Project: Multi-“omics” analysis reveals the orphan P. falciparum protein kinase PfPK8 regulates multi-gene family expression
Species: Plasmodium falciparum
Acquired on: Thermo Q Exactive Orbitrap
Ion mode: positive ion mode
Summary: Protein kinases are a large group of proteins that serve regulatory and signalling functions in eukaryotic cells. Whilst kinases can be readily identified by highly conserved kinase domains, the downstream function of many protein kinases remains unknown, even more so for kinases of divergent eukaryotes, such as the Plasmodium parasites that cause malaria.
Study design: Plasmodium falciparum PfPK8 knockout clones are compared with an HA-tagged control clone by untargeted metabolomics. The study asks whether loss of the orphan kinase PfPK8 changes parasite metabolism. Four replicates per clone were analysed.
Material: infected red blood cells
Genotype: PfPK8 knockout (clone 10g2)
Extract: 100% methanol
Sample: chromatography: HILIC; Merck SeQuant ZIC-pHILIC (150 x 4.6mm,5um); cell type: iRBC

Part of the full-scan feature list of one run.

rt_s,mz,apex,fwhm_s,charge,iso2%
264,690.323,1.3e6,6,-,-
264,725.011,1.1e6,12,-,-
264,689.556,8.9e5,10,-,-
264,670.046,8.9e5,6,-,-
264,643.408,7.0e5,7,-,-
265,627.496,1.3e6,11,-,-
265,663.218,1.3e6,16,-,-
265,749.249,1.2e6,7,-,-
265,714.072,1.2e6,8,-,-
265,736.086,1.2e6,6,-,-
265,761.437,1.2e6,5,-,-
265,640.497,1.1e6,7,-,-
265,621.949,1.0e6,12,-,-
266,631.955,9.7e5,9,-,-
266,617.280,7.3e5,10,-,-
266,744.356,5.5e5,7,-,-
266,144.982,3.8e5,8,-,-
266,464.125,3.4e5,9,-,-
267,702.942,1.3e6,5,-,-
267,614.690,1.3e6,7,-,-
267,645.006,1.2e6,11,-,-
267,686.308,1.0e6,11,-,-
267,619.092,1.0e6,9,-,-
267,686.431,8.2e5,5,-,-
267,636.220,7.6e5,9,-,-
267,645.808,7.0e5,9,-,-
267,648.034,6.5e5,9,-,-
268,658.315,1.3e6,6,-,-
268,652.321,1.1e6,9,-,-
268,681.097,9.4e5,7,-,-
268,685.133,6.7e5,6,-,-
268,710.448,6.5e5,11,-,-
269,685.325,1.3e6,3,-,-
269,693.640,1.1e6,7,-,-
269,761.736,9.5e5,7,-,-
269,631.400,6.9e5,5,-,-
269,90.066,2.9e5,19,-,-
270,710.224,1.3e6,10,-,-
270,715.116,1.2e6,7,-,-
270,695.772,1.2e6,7,-,-
270,672.329,9.7e5,12,-,-
270,741.589,8.8e5,16,-,-
270,1129.314,4.4e5,5,-,-
271,203.128,1.3e6,8,-,-
271,719.784,1.0e6,8,-,-
271,340.348,6.7e5,5,-,-
271,700.945,4.9e5,9,-,-
272,739.353,1.1e6,7,-,-
272,87.176,1.1e6,9,-,-
272,672.124,1.1e6,6,-,-
272,262.164,7.8e5,5,-,-
272,715.339,6.9e5,6,-,-
272,822.599,6.5e5,9,-,-
272,765.608,3.8e5,11,-,-
272,339.289,3.4e5,6,-,-
272,87.063,3.3e5,33,-,-
273,645.608,1.3e6,5,-,-
273,618.689,1.3e6,6,-,-
273,697.938,1.0e6,12,2,-
273,691.510,7.0e5,10,-,-
273,648.410,7.0e5,5,-,-
274,763.855,1.3e6,9,-,-
274,640.224,1.1e6,6,-,-
274,720.008,7.5e5,10,-,-
275,693.838,1.3e6,9,-,-
275,626.729,7.9e5,5,-,-
275,702.553,7.6e5,6,-,-
275,631.900,1.2e6,7,-,-
275,641.962,9.6e5,9,-,-
275,710.114,9.0e5,6,-,-
275,620.302,8.5e5,7,-,-
275,248.149,6.6e5,17,-,-
275,616.483,2.7e5,10,-,-
276,698.037,1.2e6,5,-,-
276,658.718,1.2e6,8,-,-
276,754.473,9.5e5,7,-,-
276,616.299,8.4e5,6,-,-
277,760.212,8.8e5,11,-,-
277,1058.284,7.6e5,6,-,-
277,874.784,3.8e5,6,-,-
277,620.211,3.3e5,7,-,-
278,525.374,1.3e6,14,-,-
278,654.516,1.1e6,8,-,-
278,672.025,1.1e6,6,-,-
278,644.590,6.2e5,6,-,-
278,577.518,3.4e5,6,-,-
278,193.600,2.4e5,8,-,-
279,480.309,7.3e5,6,-,-
279,171.101,6.9e5,5,-,-
279,708.444,3.1e5,6,-,-
280,644.498,1.2e6,7,-,-
280,671.090,1.2e6,6,3,-
280,715.004,1.1e6,6,-,-
280,244.190,9.0e5,8,-,-
280,705.332,8.6e5,13,-,-
280,632.209,8.2e5,11,-,-
280,508.376,7.9e5,10,-,-
280,611.544,6.4e5,6,-,-
281,680.987,1.1e6,7,-,-
282,676.327,1.2e6,6,-,-
282,641.205,1.0e6,6,-,-
282,618.992,8.3e5,8,-,-
282,510.391,7.7e5,6,-,-
282,787.665,6.8e5,12,-,-
282,215.128,5.5e5,6,-,-
283,802.630,1.4e6,5,-,-
283,731.603,1.3e6,12,-,-
283,87.511,1.2e6,5,-,-
283,628.489,7.5e5,8,-,-
283,86.952,7.4e5,7,-,-
283,510.355,6.6e5,10,-,-
283,646.520,6.2e5,6,-,-
283,725.012,5.6e5,7,-,-
283,226.180,3.4e5,5,-,-
283,910.242,3.3e5,8,-,-
284,627.596,1.0e6,4,-,-
284,86.066,8.6e5,9,-,-
284,872.771,7.9e5,6,-,-
284,759.223,7.8e5,12,-,-
284,482.324,6.8e5,9,-,-
284,876.800,6.4e5,7,-,-
284,199.096,5.9e5,8,-,-
284,586.541,3.7e5,17,-,-
285,217.107,8.0e5,7,-,-
285,652.232,6.3e5,7,-,-
286,627.899,1.3e6,6,-,-
286,671.201,8.8e5,8,-,-
286,454.294,8.5e5,6,-,-
286,452.312,6.6e5,5,-,-
286,175.096,6.1e5,6,-,-
286,428.373,3.8e5,20,-,-
286,122.096,3.7e5,29,-,-
287,234.133,9.6e5,6,-,-
287,184.067,4.1e5,19,-,-
287,155.106,3.5e5,5,-,-
287,469.339,1.2e6,5,-,-
287,470.261,1.1e6,4,-,-
287,331.253,1.0e6,6,-,-
287,666.310,1.0e6,6,-,-
287,230.139,1.0e6,5,-,-
287,656.081,1.0e6,5,-,-
287,410.239,9.9e5,5,-,-
287,396.224,5.2e5,4,-,-
287,218.138,5.1e5,6,-,-
287,733.616,5.0e5,14,-,-
287,520.240,4.3e5,6,-,-
287,641.106,4.1e5,7,-,-
288,393.223,1.3e6,5,-,-
288,760.401,1.2e6,7,-,-
288,456.245,1.2e6,5,-,-
288,355.222,1.2e6,4,-,-
288,277.229,1.2e6,4,-,-
288,598.418,1.1e6,6,-,-
288,348.257,1.0e6,6,-,-
288,486.317,1.0e6,4,-,-
288,232.154,9.7e5,13,-,-
288,597.433,8.8e5,4,-,-
288,171.065,8.5e5,6,-,-
288,467.332,5.3e5,5,-,-
288,468.343,5.1e5,6,-,-
288,203.091,4.9e5,6,-,-
288,86.178,4.1e5,95,-,-
289,412.304,1.1e6,5,-,-
289,690.505,1.1e6,14,-,-
289,157.086,1.1e6,6,-,-
289,161.081,9.9e5,5,-,-
289,143.070,9.7e5,4,-,-
289,279.159,8.5e5,15,-,-
289,361.139,7.8e5,6,-,-
289,204.123,7.8e5,6,-,-
289,256.639,7.7e5,4,-,-
289,442.266,4.5e5,5,-,-
289,370.233,4.5e5,6,-,-
289,501.270,4.3e5,7,-,-
289,759.644,4.1e5,16,-,-
289,201.112,3.4e5,6,-,-
290,359.217,1.2e6,6,-,-
290,675.675,1.1e6,33,-,-
290,231.170,1.1e6,8,-,-
290,729.525,1.0e6,6,-,-
290,722.559,9.8e5,23,-,-
290,356.255,7.9e5,11,-,-
290,350.317,7.8e5,4,-,-
290,124.087,5.6e5,19,-,-
290,265.645,4.3e5,6,-,-
290,190.107,4.0e5,20,-,-
290,648.628,3.3e5,6,-,-
291,87.511,1.3e6,16,-,-
291,611.184,6.9e5,19,-,-
291,419.213,4.1e5,6,-,-
291,668.620,3.9e5,19,-,-
292,708.544,8.0e5,9,-,-
293,86.066,9.3e5,5,-,-
293,378.348,9.0e5,5,-,-
293,750.591,8.6e5,5,-,-
293,239.149,6.6e5,7,-,-
293,633.528,3.5e5,6,-,-
294,247.166,1.1e6,17,-,-
294,882.605,7.6e5,13,-,-
294,429.373,7.1e5,20,-,-
294,764.531,6.3e5,24,-,-
294,398.373,3.6e5,6,-,-
295,462.349,1.3e6,6,-,-
295,832.585,7.6e5,12,-,-
295,381.298,3.1e5,9,-,-
296,339.290,9.6e5,34,-,-
296,203.139,7.1e5,7,-,-
296,696.648,4.3e5,8,-,-
296,257.267,3.6e5,7,-,-
296,186.136,2.6e5,7,-,-
297,340.348,1.3e6,40,-,-
297,538.520,8.2e5,10,-,-
297,537.166,3.8e5,11,-,-
298,462.850,8.6e5,6,-,-
298,130.050,4.1e5,9,-,-
298,190.269,3.8e5,55,-,-
299,100.075,9.9e5,10,-,-
299,260.168,7.3e5,7,-,-
299,758.642,4.3e5,6,-,-
299,366.373,3.2e5,12,-,-
299,197.152,2.8e5,81,-,-
299,635.543,1.3e6,34,-,-
299,765.608,8.2e5,17,-,-
299,280.263,6.4e5,33,-,-
299,89.842,5.0e5,10,-,-
299,676.679,3.8e5,22,-,-
299,89.954,2.2e5,7,-,-
300,796.583,1.1e6,29,-,-
300,86.066,8.8e5,4,-,-
300,86.952,7.8e5,12,-,-
301,738.507,7.4e5,9,-,-
301,658.539,6.8e5,15,-,-
301,612.178,2.4e5,10,-,-
302,608.524,1.1e6,29,-,-
302,415.237,7.3e5,8,-,-
302,193.600,3.7e5,56,-,-
302,337.330,3.2e5,16,-,-
303,87.511,1.3e6,17,-,-
303,87.176,1.3e6,31,-,-
303,792.559,1.0e6,5,-,-
303,132.102,8.7e5,6,-,-
303,833.238,6.7e5,10,-,-
303,797.588,6.6e5,16,-,-
303,87.287,6.1e5,11,-,-
303,688.586,3.3e5,27,-,-
303,298.310,3.1e5,6,-,-
303,101.071,2.7e5,12,-,-
303,369.239,2.6e5,6,-,-
304,660.556,1.3e6,75,-,-
304,86.066,8.6e5,5,-,-
304,1054.297,6.6e5,8,1,-
304,624.555,6.5e5,9,-,-
304,760.222,5.3e5,11,-,-
304,257.266,3.1e5,7,-,-
305,314.277,1.1e6,9,-,-
305,752.557,9.5e5,10,-,-
305,627.496,7.7e5,6,-,-
305,798.601,7.4e5,12,-,-
305,269.160,6.0e5,8,-,-
305,812.676,4.4e5,24,-,-
305,104.070,3.7e5,7,-,-
305,729.525,3.2e5,10,-,-
306,195.101,1.3e6,16,-,-
306,662.570,1.1e6,41,-,-
306,398.373,7.4e5,11,-,-
306,696.648,5.8e5,5,-,-
306,578.521,5.6e5,5,-,-
306,90.066,3.4e5,30,-,-
309,348.773,9.8e5,8,-,-
309,179.106,6.3e5,13,-,-
309,89.842,4.3e5,7,-,-
309,333.290,3.1e5,20,-,-
309,846.753,2.8e5,9,-,-
310,146.980,2.5e5,7,-,-
311,626.571,9.9e5,28,-,-
311,342.309,9.0e5,20,-,-
311,822.601,6.5e5,24,-,-
311,603.533,5.4e5,8,-,-
311,87.063,2.5e5,42,-,-
312,648.628,7.6e5,28,-,-
313,816.704,1.3e6,15,-,-
313,381.297,6.7e5,8,-,-
313,366.373,2.4e5,7,-,-
314,87.176,1.2e6,6,-,-
314,760.700,1.2e6,18,-,-
314,584.525,1.1e6,32,-,-
314,642.597,9.5e5,5,-,-
314,587.544,6.4e5,15,-,-
314,212.121,5.8e5,10,-,-
314,1057.289,5.4e5,44,-,-
314,130.050,5.0e5,17,-,-
314,223.063,2.4e5,22,-,-
314,89.954,2.0e5,8,-,-
315,336.326,1.4e6,52,-,-
315,349.265,1.1e6,14,2,-
315,166.050,1.0e6,4,-,-
315,245.149,9.2e5,15,-,-
315,171.113,9.2e5,16,-,-
315,800.615,8.6e5,6,-,-
315,816.639,3.4e5,11,-,-
315,111.044,3.2e5,12,-,-
315,104.070,3.2e5,20,-,-
315,663.573,3.0e5,17,-,-
315,361.321,2.8e5,16,-,-
315,217.107,2.1e5,8,-,-
316,338.320,2.8e5,16,-,-
316,161.096,2.5e5,20,-,-
317,338.297,2.5e5,21,-,-
318,577.519,9.3e5,36,-,-
318,632.525,9.0e5,39,-,-
318,190.395,4.9e5,112,-,-
318,788.693,4.1e5,7,-,-
319,348.773,8.9e5,8,-,-
319,661.560,8.4e5,4,-,-
319,86.952,6.4e5,7,-,-
319,611.184,5.5e5,4,-,-
319,756.483,3.0e5,13,-,-
319,803.635,2.9e5,10,-,-
319,146.980,1.7e5,11,-,-
320,788.457,6.1e5,10,-,-
320,760.212,3.1e5,13,-,-
321,899.788,5.9e5,9,-,-
321,693.527,5.2e5,6,-,-
321,735.641,2.6e5,7,-,-
321,633.530,2.3e5,6,-,-
323,800.614,7.0e5,7,-,-
323,764.531,6.0e5,9,-,-
323,177.127,5.1e5,18,-,-
323,381.297,2.6e5,6,-,-
324,195.122,8.7e5,9,-,-
324,907.261,6.4e5,31,-,-
324,397.271,5.8e5,7,-,-
324,983.270,4.8e5,34,-,-
324,909.253,4.8e5,10,-,-
324,924.798,3.9e5,11,-,-
325,834.235,5.9e5,4,-,-
325,883.608,5.6e5,9,-,-
325,758.642,3.2e5,14,-,-
325,1202.335,3.0e5,8,1,-
326,146.081,9.3e5,23,-,-
326,86.952,6.5e5,4,-,-
327,850.784,7.9e5,21,-,-
327,87.287,5.1e5,11,-,-
327,793.559,5.0e5,14,-,-
327,536.165,4.3e5,12,-,-
327,753.562,2.8e5,15,-,-
327,803.636,2.7e5,12,-,-
327,612.178,2.0e5,9,-,-
328,87.176,1.3e6,24,-,-
328,87.511,1.2e6,12,-,-
328,788.770,9.4e5,22,-,-
328,982.270,8.6e5,11,-,-
328,86.066,7.9e5,5,-,-
328,213.098,5.7e5,5,-,-
328,434.244,5.7e5,18,-,-
328,832.585,5.3e5,26,-,-
328,87.847,5.1e5,19,-,-
328,816.638,4.5e5,12,-,-
328,734.638,3.6e5,33,-,-
328,184.066,2.8e5,13,-,-
328,298.310,2.6e5,15,-,-
328,169.086,2.0e5,14,-,-
329,701.557,2.6e5,13,-,-
329,679.511,2.0e5,7,-,-
330,686.199,2.5e5,10,-,-
330,119.085,2.2e5,22,-,-
331,980.277,7.0e5,13,-,-
331,812.542,5.1e5,34,-,-
331,615.570,3.1e5,22,-,-
331,871.757,3.1e5,16,-,-
332,760.701,1.3e6,20,-,-
332,661.559,7.0e5,5,-,-
332,1204.327,6.1e5,8,-,-
332,353.266,5.7e5,12,-,-
332,267.268,5.1e5,10,-,-
332,878.814,3.0e5,6,-,-
332,664.583,2.2e5,6,-,-
332,334.311,2.1e5,8,-,-
333,87.511,1.1e6,17,-,-
333,392.287,9.7e5,25,-,-
333,802.628,9.2e5,14,-,-
333,86.066,7.4e5,13,-,-
333,658.540,6.0e5,10,-,-
333,381.297,5.1e5,20,-,-
333,338.319,2.6e5,8,-,-
334,759.641,5.2e5,7,-,-
335,578.521,2.4e5,10,-,-
335,85.842,1.8e5,10,-,-
336,1129.318,5.1e5,6,-,-
336,480.344,2.1e5,7,-,-
336,250.119,2.0e5,7,-,-
337,844.739,4.9e5,7,-,-
337,87.846,4.5e5,10,-,-
337,812.677,2.5e5,7,-,-
338,87.397,3.0e5,7,-,-
338,189.123,2.9e5,9,-,-
338,171.101,2.8e5,6,-,-
338,787.526,2.6e5,10,-,-
338,663.573,2.4e5,27,-,-
338,161.096,1.8e5,24,-,-
